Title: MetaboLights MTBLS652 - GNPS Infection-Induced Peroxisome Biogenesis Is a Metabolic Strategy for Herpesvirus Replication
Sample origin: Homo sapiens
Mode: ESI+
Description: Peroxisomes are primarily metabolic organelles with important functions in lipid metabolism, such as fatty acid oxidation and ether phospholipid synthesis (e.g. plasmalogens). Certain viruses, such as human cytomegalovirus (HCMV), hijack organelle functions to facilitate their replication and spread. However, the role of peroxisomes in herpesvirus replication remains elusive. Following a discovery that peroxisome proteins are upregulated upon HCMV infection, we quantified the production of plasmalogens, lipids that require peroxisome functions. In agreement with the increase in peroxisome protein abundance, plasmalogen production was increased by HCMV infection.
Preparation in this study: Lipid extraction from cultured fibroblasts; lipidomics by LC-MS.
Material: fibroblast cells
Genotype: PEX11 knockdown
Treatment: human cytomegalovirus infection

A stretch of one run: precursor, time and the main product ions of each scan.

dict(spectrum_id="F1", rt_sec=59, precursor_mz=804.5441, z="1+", x=[570.106, 621.078, 668.108, 678.411, 685.750, 686.432, 687.070, 687.975, 688.748, 704.950, 736.108, 745.302, 746.142, 746.963, 749.104, 751.009, 767.858, 769.007, 770.518, 772.004, 786.272, 786.931], height=[505, 355, 712, 371, 915, 322, 417, 983, 554, 1000, 898, 275, 606, 795, 280, 302, 289, 333, 268, 478, 1000, 728])

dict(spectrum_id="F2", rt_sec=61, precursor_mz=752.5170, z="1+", x=[277.056, 320.991, 616.004, 617.003, 634.194, 634.714, 636.079, 636.729, 647.042, 683.695, 684.423, 691.081, 694.107, 694.878, 705.644, 716.047, 716.936, 720.346, 721.286, 733.999, 735.019], height=[114, 40, 140, 113, 48, 70, 63, 62, 47, 118, 137, 40, 110, 69, 57, 95, 62, 42, 81, 159, 1000])

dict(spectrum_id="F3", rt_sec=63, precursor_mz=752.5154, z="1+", x=[277.094, 321.152, 396.742, 410.843, 485.100, 546.251, 557.581, 617.147, 647.214, 683.800, 690.893, 692.551, 694.007, 705.614, 706.990, 708.261, 715.929, 717.029, 720.501, 721.467, 734.490, 735.175], height=[137, 55, 58, 66, 53, 81, 45, 185, 64, 163, 68, 130, 97, 155, 50, 52, 64, 81, 86, 52, 330, 1000])

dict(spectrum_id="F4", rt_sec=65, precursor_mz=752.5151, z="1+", x=[259.117, 277.088, 335.308, 473.176, 600.985, 616.531, 647.206, 683.532, 693.955, 694.744, 720.084, 721.333, 733.800, 734.347, 735.078], height=[47, 75, 43, 49, 80, 44, 43, 69, 73, 51, 82, 89, 143, 191, 1000])

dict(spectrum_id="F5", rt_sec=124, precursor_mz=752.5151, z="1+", x=[296.777, 322.111, 339.334, 390.121, 411.030, 610.029, 617.888, 647.500, 667.323, 671.671, 683.704, 689.123, 691.177, 699.213, 705.730, 706.303, 708.387, 720.029, 720.860, 732.365, 734.099, 735.004], height=[62, 66, 85, 67, 99, 85, 62, 101, 126, 101, 61, 55, 80, 57, 150, 232, 66, 105, 69, 61, 230, 1000])

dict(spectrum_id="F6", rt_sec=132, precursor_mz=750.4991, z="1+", x=[299.146, 343.302, 511.379, 552.968, 568.299, 588.198, 604.635, 617.160, 619.377, 632.118, 652.085, 658.296, 682.254, 686.899, 689.184, 703.574, 704.172, 713.962, 716.058, 731.958, 733.219, 734.663], height=[395, 156, 172, 187, 156, 156, 210, 688, 227, 184, 271, 212, 303, 179, 463, 1000, 700, 240, 170, 219, 189, 428])

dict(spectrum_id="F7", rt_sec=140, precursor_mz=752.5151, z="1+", x=[264.908, 274.953, 297.118, 364.324, 377.045, 426.750, 446.822, 470.293, 471.123, 515.285, 567.953, 588.969, 615.898, 622.943, 630.290, 691.237, 696.099, 700.388, 705.945, 734.302, 735.058, 742.530], height=[101, 54, 59, 172, 64, 43, 131, 110, 57, 57, 55, 87, 106, 63, 57, 204, 249, 76, 375, 859, 1000, 85])

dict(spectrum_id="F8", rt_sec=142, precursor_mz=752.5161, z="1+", x=[277.082, 320.750, 347.118, 349.043, 374.125, 396.825, 495.365, 504.029, 515.281, 567.533, 597.135, 620.962, 623.112, 631.406, 654.288, 664.123, 678.954, 688.681, 690.946, 708.946, 734.356, 735.101], height=[131, 73, 48, 54, 44, 99, 82, 68, 80, 55, 70, 50, 264, 136, 47, 105, 82, 127, 63, 108, 255, 1000])

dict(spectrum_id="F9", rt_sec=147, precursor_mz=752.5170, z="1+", x=[276.920, 308.942, 342.285, 589.401, 622.980, 647.207, 688.049, 706.020, 719.957, 734.432, 735.129], height=[69, 71, 52, 118, 115, 52, 40, 154, 72, 64, 1000])

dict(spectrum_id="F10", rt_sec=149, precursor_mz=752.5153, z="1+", x=[276.790, 353.179, 545.952, 604.992, 615.973, 617.123, 623.016, 640.374, 645.794, 648.198, 654.313, 665.036, 671.568, 676.113, 678.276, 688.960, 690.592, 696.209, 703.036, 705.950, 734.573, 735.214], height=[91, 76, 77, 95, 62, 128, 226, 86, 62, 71, 249, 71, 142, 70, 101, 81, 132, 55, 65, 354, 847, 1000])

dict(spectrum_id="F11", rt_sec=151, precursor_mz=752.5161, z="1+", x=[299.049, 367.205, 408.951, 491.191, 514.948, 562.135, 694.443, 705.819, 707.029, 723.115, 733.811, 734.446, 735.030], height=[43, 42, 44, 54, 41, 44, 48, 83, 57, 47, 208, 283, 1000])

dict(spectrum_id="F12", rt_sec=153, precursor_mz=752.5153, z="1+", x=[277.170, 396.883, 414.301, 599.052, 624.076, 629.369, 630.635, 654.065, 659.701, 674.389, 674.945, 690.990, 696.112, 704.132, 705.733, 715.960, 720.951, 724.285, 725.141, 733.536, 734.687, 735.298], height=[168, 92, 48, 151, 104, 58, 56, 76, 100, 149, 68, 260, 87, 67, 270, 106, 113, 66, 52, 59, 1000, 702])

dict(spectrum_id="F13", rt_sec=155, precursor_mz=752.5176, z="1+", x=[308.920, 479.352, 558.892, 634.124, 646.612, 688.612, 689.246, 706.272, 734.983], height=[62, 76, 49, 40, 59, 71, 129, 130, 1000])

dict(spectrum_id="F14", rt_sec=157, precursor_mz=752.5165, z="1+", x=[277.204, 355.213, 398.869, 407.749, 441.694, 503.048, 546.952, 559.417, 564.036, 603.331, 604.956, 611.250, 654.374, 685.204, 690.962, 706.033, 707.966, 714.705, 717.123, 731.833, 734.205, 735.046], height=[81, 60, 63, 179, 110, 125, 80, 58, 73, 185, 166, 48, 144, 103, 84, 618, 112, 96, 72, 59, 508, 1000])

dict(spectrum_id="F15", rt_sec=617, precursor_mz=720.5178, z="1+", x=[390.115, 525.117, 546.138, 570.134, 584.203, 586.116, 598.930, 601.050, 605.646, 619.470, 623.293, 638.786, 674.015, 675.186, 678.186, 679.093, 682.076, 683.894, 692.881, 701.953, 702.509, 710.123], height=[127, 194, 169, 125, 418, 263, 1000, 193, 272, 185, 303, 131, 621, 161, 523, 296, 228, 369, 108, 954, 432, 121])

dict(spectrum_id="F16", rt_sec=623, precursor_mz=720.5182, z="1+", x=[386.701, 446.534, 525.009, 535.384, 565.708, 584.168, 590.052, 599.071, 600.211, 630.226, 652.373, 656.115, 657.039, 673.873, 676.000, 677.378, 678.167, 683.922, 684.721, 690.750, 702.142, 703.077], height=[129, 115, 538, 177, 137, 363, 184, 1000, 95, 190, 101, 164, 141, 801, 80, 111, 77, 792, 130, 80, 483, 285])

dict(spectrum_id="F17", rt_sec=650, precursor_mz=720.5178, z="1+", x=[429.368, 504.881, 562.098, 563.058, 567.123, 579.277, 584.418, 588.630, 598.827, 600.130, 603.126, 610.212, 621.925, 634.500, 636.213, 674.122, 677.621, 681.867, 684.055, 697.583, 701.918, 703.162], height=[90, 142, 262, 84, 68, 109, 273, 79, 1000, 101, 104, 111, 193, 75, 90, 205, 116, 124, 280, 63, 169, 595])

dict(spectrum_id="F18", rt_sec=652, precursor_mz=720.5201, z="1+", x=[310.950, 382.036, 485.031, 525.562, 543.033, 546.048, 554.705, 562.156, 581.000, 598.743, 599.746, 603.211, 605.379, 610.167, 621.239, 661.281, 673.625, 679.000, 697.917, 702.001, 702.509, 703.227], height=[216, 153, 159, 222, 103, 126, 110, 200, 86, 322, 168, 99, 117, 76, 256, 131, 233, 80, 100, 609, 1000, 555])

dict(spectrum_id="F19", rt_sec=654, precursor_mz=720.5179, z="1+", x=[310.140, 393.049, 546.343, 564.377, 575.360, 579.243, 599.068, 613.982, 625.066, 629.359, 656.196, 661.196, 665.316, 673.585, 675.048, 677.790, 684.106, 686.462, 693.204, 701.103, 702.281, 703.442], height=[88, 85, 117, 105, 104, 163, 453, 190, 116, 99, 85, 169, 188, 231, 116, 90, 108, 94, 92, 136, 1000, 131])

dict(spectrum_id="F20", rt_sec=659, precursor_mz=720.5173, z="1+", x=[284.803, 368.956, 436.049, 460.228, 504.083, 560.667, 566.122, 599.001, 619.709, 624.953, 636.209, 643.035, 658.865, 660.196, 662.027, 674.007, 676.385, 678.028, 679.121, 682.279, 702.260, 703.121], height=[147, 87, 148, 120, 68, 59, 86, 505, 90, 144, 344, 94, 156, 142, 116, 467, 124, 526, 93, 120, 1000, 388])

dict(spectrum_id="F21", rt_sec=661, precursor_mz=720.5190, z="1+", x=[462.083, 478.869, 484.109, 518.368, 548.207, 566.194, 567.490, 577.207, 579.191, 598.640, 599.154, 599.801, 610.127, 635.862, 656.204, 660.296, 671.224, 673.710, 681.946, 700.297, 702.207, 703.574], height=[73, 184, 147, 116, 101, 168, 209, 244, 215, 920, 535, 163, 143, 165, 205, 108, 167, 186, 136, 202, 1000, 369])

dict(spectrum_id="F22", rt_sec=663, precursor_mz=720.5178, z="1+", x=[251.089, 343.222, 413.120, 445.491, 525.082, 526.158, 536.118, 560.454, 578.813, 585.233, 588.230, 592.580, 595.875, 599.041, 610.156, 635.657, 642.664, 646.366, 674.838, 684.274, 702.331, 702.884], height=[123, 113, 105, 190, 217, 232, 91, 98, 154, 196, 272, 215, 183, 527, 186, 188, 211, 133, 204, 164, 1000, 355])

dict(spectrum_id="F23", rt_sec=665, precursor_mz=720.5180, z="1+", x=[300.955, 335.275, 522.258, 577.293, 585.042, 598.219, 598.997, 602.652, 603.419, 622.258, 625.416, 627.912, 630.048, 644.871, 657.369, 673.823, 678.044, 683.540, 684.206, 702.019, 702.553, 703.875], height=[92, 121, 129, 102, 102, 89, 498, 230, 84, 176, 138, 169, 94, 105, 120, 213, 163, 329, 131, 1000, 802, 107])

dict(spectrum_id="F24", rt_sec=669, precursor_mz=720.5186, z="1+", x=[438.132, 446.877, 451.944, 459.059, 465.368, 485.371, 515.376, 526.948, 562.035, 584.199, 590.249, 598.914, 600.117, 606.141, 621.988, 651.449, 673.774, 689.288, 700.113, 702.197, 702.856, 711.284], height=[111, 101, 139, 384, 107, 118, 118, 142, 313, 142, 207, 590, 106, 284, 245, 156, 488, 107, 130, 1000, 195, 274])

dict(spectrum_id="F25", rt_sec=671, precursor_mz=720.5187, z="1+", x=[232.861, 236.870, 350.129, 399.119, 418.973, 477.362, 507.956, 522.945, 530.084, 538.380, 579.447, 584.120, 590.039, 599.032, 600.989, 610.217, 634.333, 635.862, 696.622, 701.200, 702.329, 703.184], height=[70, 70, 86, 80, 82, 72, 73, 103, 79, 74, 71, 91, 83, 537, 71, 76, 58, 78, 61, 59, 1000, 192])

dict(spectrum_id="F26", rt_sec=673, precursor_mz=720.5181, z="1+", x=[347.701, 391.245, 491.168, 547.549, 549.121, 562.997, 568.246, 592.049, 599.255, 607.045, 610.049, 638.533, 643.707, 673.343, 674.787, 677.599, 683.721, 691.430, 694.120, 701.476, 702.211, 703.005], height=[56, 139, 122, 59, 58, 195, 116, 79, 120, 61, 123, 85, 55, 221, 104, 94, 194, 145, 94, 164, 1000, 194])

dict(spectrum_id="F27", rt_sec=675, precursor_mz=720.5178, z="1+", x=[330.033, 366.802, 372.782, 447.278, 493.950, 523.998, 568.044, 576.625, 598.847, 609.953, 621.300, 638.873, 647.537, 656.553, 659.626, 674.046, 682.134, 682.885, 685.127, 696.218, 702.179, 703.240], height=[62, 61, 83, 64, 58, 111, 61, 44, 329, 56, 64, 59, 86, 61, 70, 263, 62, 83, 80, 57, 1000, 99])

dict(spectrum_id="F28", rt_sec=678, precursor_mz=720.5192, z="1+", x=[447.113, 490.117, 508.417, 551.698, 563.538, 585.217, 598.919, 603.326, 607.362, 611.411, 626.248, 651.882, 661.051, 661.943, 669.500, 673.998, 675.040, 683.790, 701.101, 702.029, 702.719, 703.457], height=[111, 159, 74, 106, 122, 96, 778, 247, 178, 278, 260, 448, 152, 123, 227, 632, 252, 108, 199, 1000, 157, 80])

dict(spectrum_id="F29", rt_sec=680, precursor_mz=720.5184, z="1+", x=[355.833, 405.948, 454.117, 563.205, 573.833, 579.210, 584.050, 585.222, 590.055, 598.779, 615.250, 622.537, 656.493, 657.366, 660.520, 675.235, 676.443, 684.287, 700.947, 701.922, 702.429, 703.274], height=[79, 155, 125, 295, 80, 280, 130, 214, 182, 438, 94, 126, 214, 164, 287, 388, 290, 162, 211, 675, 1000, 268])

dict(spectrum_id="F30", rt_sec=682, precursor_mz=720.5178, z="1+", x=[330.163, 362.028, 442.286, 511.239, 534.296, 562.052, 576.717, 598.717, 600.037, 607.364, 629.378, 651.761, 657.228, 659.487, 666.335, 673.919, 687.709, 698.219, 701.795, 702.349, 702.915, 710.911], height=[164, 105, 78, 149, 95, 93, 72, 542, 108, 77, 91, 96, 180, 185, 103, 440, 72, 87, 603, 1000, 122, 214])

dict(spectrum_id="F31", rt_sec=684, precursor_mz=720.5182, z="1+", x=[269.284, 286.208, 369.041, 475.713, 529.040, 561.214, 562.169, 564.057, 568.167, 571.917, 583.583, 596.540, 598.608, 599.118, 652.575, 656.692, 673.977, 677.994, 692.874, 698.198, 702.326, 703.095], height=[90, 54, 75, 56, 109, 65, 202, 77, 54, 49, 58, 113, 147, 250, 153, 80, 498, 251, 80, 99, 1000, 117])

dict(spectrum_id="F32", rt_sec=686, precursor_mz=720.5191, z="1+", x=[406.958, 477.039, 479.709, 496.211, 523.377, 525.544, 534.987, 548.781, 569.039, 585.051, 599.017, 613.210, 634.333, 640.528, 652.953, 674.004, 676.283, 678.212, 690.474, 697.065, 702.340, 703.203], height=[68, 76, 76, 69, 70, 66, 113, 70, 72, 59, 359, 53, 75, 55, 71, 286, 96, 127, 61, 184, 1000, 107])

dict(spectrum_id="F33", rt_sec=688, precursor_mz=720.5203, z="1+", x=[562.304, 568.032, 584.204, 585.083, 594.382, 599.049, 600.173, 635.781, 641.032, 660.290, 674.385, 675.038, 678.952, 684.488, 686.417, 688.165, 690.637, 700.129, 700.833, 701.546, 702.153, 703.049], height=[302, 109, 96, 49, 87, 703, 147, 265, 85, 143, 95, 362, 104, 152, 59, 149, 119, 98, 53, 83, 1000, 84])

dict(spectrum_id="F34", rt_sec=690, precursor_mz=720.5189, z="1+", x=[311.333, 433.213, 458.540, 493.082, 510.124, 561.963, 563.103, 584.232, 595.782, 598.772, 602.624, 629.368, 656.462, 673.836, 684.127, 689.506, 697.780, 702.157, 708.237], height=[47, 89, 57, 96, 52, 58, 262, 168, 106, 678, 52, 67, 59, 183, 172, 135, 105, 1000, 128])

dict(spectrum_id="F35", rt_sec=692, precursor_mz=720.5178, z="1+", x=[284.966, 291.250, 397.048, 443.124, 492.250, 494.052, 506.083, 524.667, 537.167, 562.335, 563.298, 583.535, 598.939, 602.708, 632.500, 656.294, 678.129, 684.266, 692.382, 701.880, 702.485, 704.037], height=[71, 49, 102, 80, 51, 219, 50, 54, 47, 137, 152, 88, 692, 69, 43, 63, 67, 169, 79, 528, 1000, 73])

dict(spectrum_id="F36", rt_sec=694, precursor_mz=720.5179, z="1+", x=[311.032, 382.003, 461.371, 476.288, 488.906, 494.088, 530.788, 589.951, 598.429, 599.037, 610.112, 618.330, 634.956, 639.290, 657.366, 664.283, 673.926, 677.708, 683.691, 684.344, 701.625, 702.362], height=[60, 135, 88, 81, 109, 104, 80, 198, 149, 374, 67, 103, 113, 62, 80, 68, 179, 181, 160, 80, 236, 1000])

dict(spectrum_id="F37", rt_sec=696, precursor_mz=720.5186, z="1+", x=[332.782, 462.045, 476.355, 494.169, 552.362, 557.127, 562.043, 583.917, 599.193, 600.950, 633.127, 658.637, 661.087, 674.055, 678.051, 678.698, 685.264, 687.850, 692.126, 702.143, 702.890, 703.624], height=[145, 86, 241, 230, 93, 91, 160, 225, 96, 92, 83, 103, 178, 330, 385, 116, 257, 206, 101, 1000, 262, 111])

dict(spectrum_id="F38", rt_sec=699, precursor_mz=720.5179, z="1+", x=[264.956, 391.290, 394.000, 397.038, 401.206, 410.824, 438.243, 483.535, 562.006, 562.536, 569.867, 578.164, 579.084, 583.958, 598.918, 609.966, 620.523, 657.579, 660.538, 683.952, 702.201, 703.018], height=[46, 57, 46, 81, 73, 85, 83, 45, 221, 119, 110, 254, 107, 63, 156, 64, 69, 89, 75, 54, 1000, 176])

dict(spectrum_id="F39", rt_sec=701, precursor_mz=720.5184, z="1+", x=[476.168, 494.128, 524.629, 562.238, 566.696, 578.644, 579.411, 598.138, 599.070, 601.172, 621.384, 656.196, 673.948, 702.127, 702.821], height=[316, 307, 73, 89, 118, 259, 166, 65, 411, 163, 51, 59, 102, 1000, 217])

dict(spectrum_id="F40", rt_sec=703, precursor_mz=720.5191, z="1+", x=[284.942, 395.722, 476.299, 494.239, 517.188, 544.047, 562.109, 562.866, 568.530, 579.284, 584.164, 585.297, 599.022, 606.530, 609.639, 628.295, 673.275, 675.179, 677.790, 678.971, 701.997, 702.620], height=[136, 176, 460, 1000, 207, 207, 274, 168, 162, 177, 161, 166, 237, 132, 127, 147, 201, 188, 302, 144, 759, 399])

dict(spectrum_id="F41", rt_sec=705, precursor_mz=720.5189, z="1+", x=[475.541, 476.190, 494.111, 524.371, 525.032, 553.703, 554.898, 560.378, 562.197, 567.165, 579.265, 592.575, 597.726, 599.067, 645.028, 673.807, 677.954, 679.043, 684.754, 685.372, 702.152, 702.758], height=[59, 217, 159, 59, 80, 61, 62, 56, 84, 94, 116, 109, 142, 384, 62, 218, 123, 70, 84, 90, 1000, 225])

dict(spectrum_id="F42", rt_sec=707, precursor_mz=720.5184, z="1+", x=[475.748, 476.422, 493.026, 494.241, 562.197, 563.024, 588.613, 590.286, 591.434, 592.551, 598.996, 600.044, 634.878, 656.950, 668.784, 670.038, 674.181, 677.043, 684.030, 693.693, 702.209, 702.946], height=[141, 267, 62, 99, 61, 112, 59, 66, 105, 79, 180, 127, 149, 127, 61, 67, 141, 62, 75, 61, 1000, 81])

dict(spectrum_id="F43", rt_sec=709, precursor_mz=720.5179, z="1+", x=[403.422, 411.291, 469.865, 476.345, 493.964, 562.027, 568.024, 569.115, 590.278, 596.295, 599.053, 609.791, 620.202, 636.213, 661.791, 673.732, 674.446, 677.669, 683.784, 696.049, 702.128, 702.717], height=[227, 120, 99, 337, 594, 201, 295, 149, 185, 131, 534, 142, 128, 246, 353, 276, 115, 495, 116, 99, 1000, 413])

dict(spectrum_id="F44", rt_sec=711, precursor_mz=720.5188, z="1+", x=[341.833, 363.372, 364.129, 418.167, 476.300, 494.047, 562.477, 563.127, 584.124, 592.537, 599.011, 635.832, 651.995, 660.557, 661.368, 674.030, 683.619, 685.544, 699.622, 702.180, 702.852, 703.535], height=[42, 57, 96, 48, 488, 270, 328, 94, 96, 75, 486, 59, 136, 86, 145, 292, 61, 165, 89, 1000, 233, 169])

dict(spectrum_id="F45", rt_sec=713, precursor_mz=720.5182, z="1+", x=[465.458, 476.174, 492.249, 494.185, 509.358, 541.779, 568.100, 578.000, 598.347, 598.980, 600.213, 616.385, 652.411, 661.552, 674.126, 674.703, 679.135, 683.977, 684.676, 692.118, 701.450, 702.332], height=[86, 709, 163, 420, 103, 141, 227, 179, 209, 307, 158, 74, 221, 95, 169, 163, 73, 250, 99, 125, 74, 1000])

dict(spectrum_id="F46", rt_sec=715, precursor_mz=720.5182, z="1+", x=[223.779, 250.957, 297.213, 410.030, 449.119, 476.306, 494.216, 525.009, 562.039, 565.026, 585.876, 593.781, 598.943, 602.125, 608.113, 610.114, 652.105, 656.663, 673.836, 688.038, 702.151, 703.017], height=[94, 108, 110, 127, 93, 641, 575, 119, 234, 118, 73, 100, 582, 92, 75, 91, 189, 176, 237, 95, 1000, 359])

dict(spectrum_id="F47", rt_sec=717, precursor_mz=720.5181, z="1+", x=[333.961, 361.116, 450.371, 464.956, 476.208, 491.280, 494.139, 563.257, 571.372, 573.197, 579.302, 590.163, 593.232, 598.889, 635.658, 652.861, 656.624, 673.785, 675.590, 685.701, 702.189, 703.038], height=[50, 67, 72, 50, 480, 55, 573, 80, 55, 65, 76, 95, 138, 232, 105, 57, 88, 68, 68, 72, 1000, 99])

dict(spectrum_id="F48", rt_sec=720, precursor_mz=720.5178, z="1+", x=[369.056, 382.679, 431.946, 458.110, 476.226, 493.541, 494.269, 546.149, 557.028, 598.203, 598.959, 651.296, 657.376, 662.286, 663.972, 674.106, 678.041, 678.894, 684.239, 685.138, 702.172, 702.784], height=[57, 125, 54, 63, 526, 55, 272, 110, 55, 53, 217, 88, 70, 62, 63, 136, 57, 65, 108, 67, 1000, 115])

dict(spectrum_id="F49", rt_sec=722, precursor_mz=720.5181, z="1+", x=[310.211, 389.044, 443.038, 448.961, 467.701, 476.110, 494.143, 518.051, 579.144, 584.127, 598.931, 599.459, 600.879, 636.216, 636.944, 646.121, 652.031, 657.278, 669.964, 677.121, 683.961, 702.086], height=[81, 97, 93, 115, 93, 711, 513, 94, 252, 119, 204, 249, 96, 69, 93, 69, 76, 89, 70, 73, 160, 1000])

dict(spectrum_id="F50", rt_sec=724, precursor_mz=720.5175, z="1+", x=[357.953, 361.961, 365.966, 476.232, 494.250, 525.171, 561.928, 571.488, 599.024, 610.362, 642.912, 644.862, 652.175, 674.209, 675.161, 676.295, 679.251, 682.006, 684.999, 689.403, 702.229, 703.008], height=[92, 90, 89, 720, 561, 190, 153, 185, 367, 91, 158, 96, 163, 440, 144, 89, 223, 175, 98, 203, 1000, 100])

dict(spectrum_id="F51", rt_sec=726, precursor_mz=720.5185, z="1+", x=[394.366, 460.715, 476.263, 492.298, 494.230, 562.342, 579.289, 583.742, 592.469, 598.990, 599.868, 615.374, 625.953, 645.292, 646.213, 673.869, 674.455, 675.193, 686.033, 693.203, 702.184, 702.813], height=[55, 68, 586, 60, 463, 118, 59, 109, 64, 333, 52, 43, 57, 48, 42, 186, 140, 69, 93, 85, 1000, 254])

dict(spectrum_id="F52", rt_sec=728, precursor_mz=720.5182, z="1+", x=[328.209, 344.297, 381.044, 382.379, 450.082, 466.170, 476.060, 494.221, 545.936, 599.153, 625.953, 644.291, 652.127, 657.464, 660.530, 673.730, 676.358, 678.042, 683.952, 698.085, 701.824, 702.370], height=[119, 147, 168, 147, 234, 103, 751, 384, 275, 924, 132, 153, 96, 98, 159, 778, 186, 122, 123, 315, 1000, 915])

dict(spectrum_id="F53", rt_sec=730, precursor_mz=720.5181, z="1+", x=[452.198, 476.196, 494.198, 525.066, 528.784, 575.048, 599.041, 599.782, 606.298, 609.882, 642.696, 644.878, 652.082, 673.965, 675.621, 681.119, 682.368, 688.429, 691.369, 699.872, 702.129, 702.635], height=[91, 1000, 952, 117, 158, 119, 521, 224, 91, 98, 118, 203, 154, 687, 108, 163, 120, 453, 125, 192, 659, 712])

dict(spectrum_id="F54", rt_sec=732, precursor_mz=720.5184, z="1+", x=[223.134, 364.214, 376.110, 461.034, 466.250, 468.532, 476.330, 493.542, 494.196, 546.362, 559.783, 579.427, 598.922, 661.043, 675.131, 678.394, 684.799, 692.457, 700.148, 701.586, 702.224, 703.011], height=[83, 89, 95, 90, 128, 88, 986, 105, 954, 123, 95, 203, 210, 53, 116, 214, 61, 60, 59, 335, 1000, 84])

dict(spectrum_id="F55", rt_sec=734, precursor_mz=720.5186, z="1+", x=[402.071, 431.833, 450.449, 476.102, 494.124, 553.882, 562.037, 563.197, 579.407, 584.108, 589.279, 594.027, 597.427, 598.954, 642.519, 659.295, 661.188, 670.802, 701.723, 702.251, 702.868, 709.853], height=[119, 134, 121, 815, 637, 108, 131, 113, 120, 118, 101, 117, 154, 617, 119, 132, 127, 98, 542, 1000, 168, 299])

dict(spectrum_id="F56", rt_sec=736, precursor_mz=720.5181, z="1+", x=[235.217, 389.869, 451.375, 472.290, 476.263, 493.572, 494.318, 510.299, 598.618, 599.142, 599.869, 608.036, 610.129, 642.468, 661.673, 673.882, 677.663, 683.618, 697.586, 702.123, 703.066], height=[55, 60, 54, 49, 369, 95, 499, 80, 80, 124, 50, 47, 174, 140, 71, 100, 58, 67, 77, 1000, 120])

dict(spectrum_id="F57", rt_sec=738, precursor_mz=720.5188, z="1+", x=[370.694, 418.281, 450.246, 476.271, 494.128, 562.235, 565.745, 590.949, 598.753, 599.558, 603.423, 609.800, 639.199, 640.535, 642.184, 656.384, 659.362, 673.831, 683.724, 702.136, 702.846, 711.449], height=[99, 87, 125, 790, 883, 201, 158, 103, 576, 365, 144, 288, 138, 101, 268, 105, 82, 452, 129, 1000, 226, 174])

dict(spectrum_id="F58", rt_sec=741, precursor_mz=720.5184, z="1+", x=[214.250, 354.212, 364.866, 448.042, 450.291, 466.299, 476.196, 494.100, 497.333, 505.801, 525.250, 561.042, 584.086, 598.965, 620.586, 656.960, 673.671, 677.204, 699.716, 701.502, 702.321, 703.005], height=[48, 56, 71, 142, 54, 97, 291, 1000, 53, 76, 130, 94, 138, 654, 139, 72, 143, 58, 109, 136, 860, 188])

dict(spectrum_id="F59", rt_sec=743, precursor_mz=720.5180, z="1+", x=[383.116, 405.888, 420.124, 450.285, 475.979, 488.717, 494.021, 524.216, 538.030, 547.796, 553.884, 563.301, 598.971, 614.454, 642.203, 654.785, 656.902, 661.075, 673.916, 683.720, 701.177, 702.284], height=[150, 60, 67, 69, 757, 93, 475, 66, 59, 68, 75, 82, 332, 69, 75, 85, 121, 208, 354, 101, 84, 1000])

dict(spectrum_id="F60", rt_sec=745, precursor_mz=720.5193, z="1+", x=[339.002, 356.866, 452.373, 468.039, 476.116, 478.319, 493.982, 550.531, 562.189, 568.301, 579.139, 588.416, 599.037, 608.884, 626.051, 638.715, 652.290, 662.370, 674.203, 688.310, 702.066, 703.273], height=[65, 76, 62, 109, 497, 159, 639, 64, 209, 157, 64, 137, 355, 68, 62, 92, 94, 95, 113, 71, 1000, 166])
